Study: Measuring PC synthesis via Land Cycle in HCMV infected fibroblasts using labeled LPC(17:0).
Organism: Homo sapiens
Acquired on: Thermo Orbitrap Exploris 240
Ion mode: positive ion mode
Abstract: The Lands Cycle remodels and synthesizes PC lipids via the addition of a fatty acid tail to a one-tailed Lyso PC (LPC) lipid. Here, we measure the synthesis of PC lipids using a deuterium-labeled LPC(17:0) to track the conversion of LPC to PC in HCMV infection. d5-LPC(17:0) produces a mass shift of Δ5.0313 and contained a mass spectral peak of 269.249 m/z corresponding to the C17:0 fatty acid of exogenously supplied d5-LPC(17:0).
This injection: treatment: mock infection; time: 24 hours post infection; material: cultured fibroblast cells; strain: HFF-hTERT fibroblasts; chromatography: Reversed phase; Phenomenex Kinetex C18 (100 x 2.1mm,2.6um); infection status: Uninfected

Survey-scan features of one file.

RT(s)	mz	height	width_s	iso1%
613	992.8850	6.3e5	8	75
613	978.8669	1.1e5	9	70
613	950.8380	8.4e4	6	-
614	760.5854	6.8e5	3	44
614	786.6010	3.6e5	3	36
614	630.6186	2.6e5	5	46
614	607.5661	9.5e4	3	-
614	647.5584	8.0e4	5	-
616	1419.0060	4.5e5	6	85
616	976.8901	2.6e5	6	71
616	1423.9616	2.5e5	6	76
616	1445.9428	9.1e4	8	111
616	1401.9802	8.6e4	6	111
616	934.8069	3.2e5	8	67
616	892.7966	2.7e5	8	57
616	1018.9008	2.2e5	6	72
616	897.7510	1.5e5	8	60
618	939.7620	1.0e5	7	92
620	893.7208	8.5e4	9	-
620	702.5434	8.2e4	6	37
621	731.6162	3.6e5	5	46
621	703.6212	1.8e5	4	46
621	663.6297	1.7e5	4	48
621	810.7548	1.0e6	5	53
621	796.7391	2.4e5	7	64
621	782.7598	2.0e5	5	55
621	698.6659	1.9e5	4	51
621	752.7494	1.5e5	4	52
621	1450.9809	1.3e5	8	-
622	1445.0219	2.0e5	8	95
622	708.7231	1.3e5	4	52
625	972.8588	1.7e5	8	76
625	1449.9763	1.4e5	8	-
625	918.8123	1.4e5	12	68
625	871.7381	7.6e4	9	54
625	888.7653	4.0e5	8	49
628	501.5006	7.9e4	4	40
628	1002.9060	1.1e5	13	67
628	479.5188	1.0e5	4	33
629	1202.3340	5.6e5	5	108
